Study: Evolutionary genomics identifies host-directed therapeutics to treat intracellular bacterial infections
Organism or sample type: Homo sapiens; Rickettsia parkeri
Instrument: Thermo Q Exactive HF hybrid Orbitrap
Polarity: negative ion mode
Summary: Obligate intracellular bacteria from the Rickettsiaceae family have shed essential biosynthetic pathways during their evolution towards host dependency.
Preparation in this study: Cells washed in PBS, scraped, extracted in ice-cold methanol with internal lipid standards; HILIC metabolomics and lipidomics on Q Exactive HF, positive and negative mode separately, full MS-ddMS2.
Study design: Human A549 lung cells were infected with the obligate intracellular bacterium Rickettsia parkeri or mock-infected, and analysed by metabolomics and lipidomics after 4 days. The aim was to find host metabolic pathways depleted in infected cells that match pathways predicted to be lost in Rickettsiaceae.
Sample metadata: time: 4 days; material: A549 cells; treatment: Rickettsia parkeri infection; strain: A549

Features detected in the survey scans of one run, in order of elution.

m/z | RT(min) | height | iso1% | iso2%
353.060 | 10.17 | 7.8e5 | 9 | 12
709.122 | 10.17 | 3.6e5 | 27 | 13
158.943 | 10.17 | 1.6e5 | - | -
731.093 | 10.17 | 1.5e5 | 41 | 24
622.130 | 10.17 | 1.4e5 | 58 | -
159.017 | 10.17 | 9.9e4 | - | -
96.953 | 10.20 | 1.9e5 | - | -
61.988 | 10.21 | 5.4e5 | - | -
485.199 | 10.21 | 1.0e5 | 27 | -
742.069 | 10.22 | 1.1e6 | 28 | 7
90.987 | 10.22 | 2.2e5 | - | -
426.022 | 10.23 | 1.0e6 | 13 | 3
402.995 | 10.23 | 4.1e5 | - | -
91.019 | 10.23 | 2.5e5 | - | -
786.208 | 10.23 | 9.8e4 | 31 | -
78.959 | 10.23 | 8.1e5 | - | -
604.070 | 10.23 | 3.0e5 | 24 | -
282.963 | 10.23 | 2.6e5 | - | -
166.975 | 10.23 | 1.0e5 | - | -
406.964 | 10.24 | 1.1e5 | 27 | -
370.979 | 10.25 | 2.8e5 | - | -
111.009 | 10.25 | 2.7e5 | - | -
308.978 | 10.25 | 1.4e5 | - | -
369.590 | 10.25 | 1.4e5 | 30 | -
64.338 | 10.26 | 9.0e5 | - | -
126.905 | 10.26 | 8.5e5 | - | -
144.757 | 10.26 | 3.6e5 | - | -
144.761 | 10.26 | 2.8e5 | - | -
590.012 | 10.26 | 2.2e5 | 52 | -
64.449 | 10.26 | 1.5e5 | - | -
360.971 | 10.26 | 1.4e5 | - | -
601.998 | 10.26 | 1.1e5 | 44 | -
639.001 | 10.26 | 1.0e5 | 39 | -
632.947 | 10.26 | 9.2e4 | - | -
299.994 | 10.27 | 5.9e5 | 28 | -
601.002 | 10.27 | 3.2e5 | - | -
578.772 | 10.27 | 2.9e5 | 51 | -
348.983 | 10.27 | 2.5e5 | 33 | -
529.108 | 10.27 | 2.4e5 | - | -
579.298 | 10.27 | 1.8e5 | - | -
241.060 | 10.27 | 1.4e5 | - | -
469.993 | 10.27 | 1.2e5 | 37 | -
698.977 | 10.27 | 1.1e5 | 24 | -
64.337 | 10.28 | 9.8e5 | - | -
315.969 | 10.28 | 1.0e5 | - | -
300.993 | 10.28 | 9.1e4 | - | -
91.020 | 10.30 | 2.2e5 | - | -
111.009 | 10.31 | 1.2e5 | - | -
91.019 | 10.33 | 2.2e5 | - | -
78.959 | 10.34 | 7.5e5 | - | -
368.999 | 10.34 | 1.7e5 | - | -
111.009 | 10.34 | 1.5e5 | - | -
638.031 | 10.34 | 1.1e5 | 23 | -
529.108 | 10.35 | 2.8e5 | 14 | -
61.988 | 10.35 | 5.5e5 | - | -
89.025 | 10.38 | 1.1e6 | - | -
126.905 | 10.39 | 8.4e5 | - | -
91.020 | 10.40 | 2.0e5 | - | -
111.009 | 10.40 | 1.1e5 | - | -
126.905 | 10.41 | 8.2e5 | - | -
61.988 | 10.41 | 5.1e5 | - | -
436.966 | 10.41 | 1.2e5 | - | -
78.959 | 10.43 | 5.9e5 | - | -
61.988 | 10.43 | 5.7e5 | - | -
146.961 | 10.43 | 1.2e5 | - | -
78.959 | 10.46 | 5.6e5 | - | -
78.959 | 10.47 | 6.1e5 | - | -
126.905 | 10.47 | 8.8e5 | - | -
146.939 | 10.47 | 5.9e5 | - | -
361.433 | 10.47 | 1.0e5 | 24 | -
547.957 | 10.48 | 2.0e5 | 15 | -
442.017 | 10.48 | 1.6e5 | - | -
78.959 | 10.50 | 5.5e5 | - | -
90.987 | 10.50 | 1.8e5 | - | -
226.928 | 10.50 | 2.0e5 | - | -
126.905 | 10.51 | 8.6e5 | - | -
78.959 | 10.52 | 5.3e5 | - | -
96.972 | 10.53 | 1.0e5 | - | -
175.959 | 10.54 | 1.0e5 | - | -
61.988 | 10.54 | 5.2e5 | - | -
78.959 | 10.55 | 5.3e5 | - | -
96.953 | 10.56 | 1.0e5 | - | -
61.988 | 10.57 | 4.7e5 | - | -
90.988 | 10.58 | 2.2e5 | - | -
96.953 | 10.60 | 1.2e5 | - | -
126.905 | 10.60 | 8.5e5 | - | -
61.988 | 10.61 | 4.8e5 | - | -
96.952 | 10.62 | 1.2e5 | - | -
78.959 | 10.64 | 5.0e5 | - | -
558.900 | 10.64 | 1.5e5 | - | -
78.959 | 10.65 | 5.3e5 | - | -
576.911 | 10.65 | 1.9e5 | - | -
301.949 | 10.65 | 9.4e4 | - | -
566.625 | 10.65 | 9.3e4 | 53 | -
90.988 | 10.65 | 2.3e5 | - | -
91.020 | 10.65 | 1.7e5 | - | -
535.873 | 10.65 | 1.0e5 | 18 | -
240.914 | 10.65 | 1.4e5 | - | -
581.879 | 10.66 | 2.0e5 | - | -
78.959 | 10.67 | 4.5e5 | - | -
126.905 | 10.68 | 9.6e5 | - | -
61.988 | 10.68 | 6.0e5 | - | -
604.906 | 10.68 | 3.5e5 | 18 | 6
290.436 | 10.68 | 2.6e5 | 6 | -
61.988 | 10.70 | 5.4e5 | - | -
91.020 | 10.71 | 2.2e5 | - | -
126.905 | 10.71 | 8.7e5 | - | -
78.959 | 10.73 | 4.9e5 | - | -
126.905 | 10.74 | 8.9e5 | - | -
505.989 | 10.74 | 9.3e4 | - | -
575.630 | 10.74 | 1.4e5 | 14 | -
78.959 | 10.76 | 5.1e5 | - | -
401.416 | 10.77 | 9.0e5 | 26 | -
597.152 | 10.77 | 2.0e5 | 61 | -
400.418 | 10.78 | 1.2e5 | - | -
96.987 | 10.78 | 1.2e5 | - | -
450.404 | 10.79 | 1.1e5 | - | -
126.905 | 10.81 | 9.4e5 | - | -
87.009 | 10.82 | 3.6e5 | - | -
390.403 | 10.84 | 1.0e5 | 35 | -
61.988 | 10.85 | 5.8e5 | - | -
389.902 | 10.86 | 4.2e5 | - | -
78.959 | 10.88 | 4.9e5 | - | -
87.009 | 10.88 | 3.6e5 | - | -
126.905 | 10.90 | 8.9e5 | - | -
389.410 | 10.90 | 1.3e5 | - | -
78.959 | 10.92 | 4.7e5 | - | -
61.988 | 10.92 | 6.2e5 | - | -
111.009 | 10.92 | 1.2e5 | - | -
146.939 | 10.92 | 7.2e5 | - | -
61.988 | 10.94 | 6.8e5 | - | -
409.413 | 10.94 | 2.0e5 | - | -
61.988 | 10.96 | 5.9e5 | - | -
96.988 | 10.96 | 9.7e4 | - | -
61.988 | 10.97 | 5.5e5 | - | -
90.988 | 10.97 | 2.0e5 | - | -
96.952 | 10.97 | 1.1e5 | - | -
96.972 | 10.99 | 1.0e5 | - | -
61.988 | 11.03 | 7.3e5 | - | -
78.959 | 11.03 | 4.4e5 | - | -
126.905 | 11.06 | 9.2e5 | - | -
61.988 | 11.06 | 7.1e5 | - | -
111.009 | 11.06 | 1.2e5 | - | -
78.959 | 11.07 | 4.7e5 | - | -
61.988 | 11.07 | 7.9e5 | - | -
87.009 | 11.11 | 3.7e5 | - | -
160.842 | 11.12 | 1.4e5 | - | -
111.009 | 11.14 | 1.0e5 | - | -
124.040 | 11.17 | 1.6e5 | - | -
61.988 | 11.19 | 8.6e5 | - | -
126.905 | 11.19 | 9.4e5 | - | -
146.939 | 11.19 | 7.7e5 | - | -
78.959 | 11.19 | 4.5e5 | - | -
87.009 | 11.20 | 3.7e5 | - | -
78.959 | 11.21 | 3.8e5 | - | -
78.959 | 11.21 | 4.1e5 | - | -
90.988 | 11.22 | 1.5e5 | - | -
78.959 | 11.23 | 4.5e5 | - | -
91.019 | 11.23 | 1.8e5 | - | -
111.009 | 11.23 | 1.0e5 | - | -
61.988 | 11.26 | 8.7e5 | - | -
90.988 | 11.27 | 2.1e5 | - | -
78.959 | 11.27 | 4.6e5 | - | -
91.020 | 11.27 | 2.1e5 | - | -
61.988 | 11.29 | 8.8e5 | - | -
96.988 | 11.29 | 1.0e5 | - | -
89.025 | 11.30 | 1.1e6 | - | -
126.905 | 11.31 | 9.6e5 | - | -
61.988 | 11.31 | 9.2e5 | - | -
78.959 | 11.32 | 4.4e5 | - | -
87.009 | 11.32 | 3.9e5 | - | -
126.905 | 11.34 | 9.0e5 | - | -
61.988 | 11.35 | 8.7e5 | - | -
78.959 | 11.38 | 4.1e5 | - | -
91.005 | 11.39 | 1.6e5 | - | -
61.988 | 11.41 | 9.7e5 | - | -
78.959 | 11.43 | 4.0e5 | - | -
146.939 | 11.44 | 8.2e5 | - | -
126.905 | 11.44 | 9.6e5 | - | -
90.987 | 11.44 | 1.9e5 | - | -
78.959 | 11.45 | 4.1e5 | - | -
87.009 | 11.48 | 3.8e5 | - | -
61.988 | 11.50 | 9.2e5 | - | -
78.959 | 11.50 | 4.1e5 | - | -
126.905 | 11.52 | 9.5e5 | - | -
61.988 | 11.52 | 9.1e5 | - | -
61.988 | 11.53 | 9.7e5 | - | -
78.959 | 11.53 | 4.2e5 | - | -
96.987 | 11.53 | 9.8e4 | - | -
126.905 | 11.56 | 9.9e5 | - | -
78.959 | 11.56 | 4.0e5 | - | -
61.988 | 11.58 | 1.1e6 | - | -
126.905 | 11.59 | 9.6e5 | - | -
146.939 | 11.59 | 9.2e5 | - | -
96.987 | 11.59 | 9.5e4 | - | -
61.988 | 11.60 | 9.1e5 | - | -
61.988 | 11.62 | 8.6e5 | - | -
91.019 | 11.64 | 1.6e5 | - | -
146.939 | 11.64 | 9.2e5 | - | -
126.905 | 11.64 | 9.2e5 | - | -
90.987 | 11.64 | 1.9e5 | - | -
78.959 | 11.66 | 3.1e5 | - | -
126.905 | 11.66 | 9.4e5 | - | -
61.988 | 11.66 | 9.1e5 | - | -
78.959 | 11.67 | 4.1e5 | - | -
102.949 | 11.67 | 1.8e5 | - | -
96.987 | 11.68 | 9.6e4 | - | -
126.905 | 11.68 | 9.5e5 | - | -
146.939 | 11.70 | 9.6e5 | - | -
87.009 | 11.71 | 4.1e5 | - | -
78.959 | 11.75 | 3.8e5 | - | -
61.988 | 11.78 | 9.1e5 | - | -
87.009 | 11.78 | 4.6e5 | - | -
61.988 | 11.81 | 9.3e5 | - | -
126.905 | 11.83 | 9.7e5 | - | -
146.939 | 11.83 | 9.1e5 | - | -
78.959 | 11.83 | 3.6e5 | - | -
91.005 | 11.83 | 1.6e5 | - | -
91.020 | 11.84 | 2.2e5 | - | -
90.989 | 11.84 | 1.1e5 | - | -
126.905 | 11.85 | 9.6e5 | - | -
146.939 | 11.86 | 9.4e5 | - | -
61.988 | 11.87 | 9.9e5 | - | -
78.959 | 11.87 | 3.6e5 | - | -
126.905 | 11.88 | 1.0e6 | - | -
91.020 | 11.92 | 1.9e5 | - | -
126.905 | 11.92 | 1.0e6 | - | -
87.009 | 11.92 | 4.1e5 | - | -
78.959 | 11.92 | 3.5e5 | - | -
61.988 | 11.93 | 1.0e6 | - | -
78.959 | 11.94 | 3.5e5 | - | -
126.905 | 11.95 | 9.8e5 | - | -
61.988 | 11.99 | 9.8e5 | - | -
78.959 | 11.99 | 3.3e5 | - | -
61.988 | 12.00 | 9.1e5 | - | -
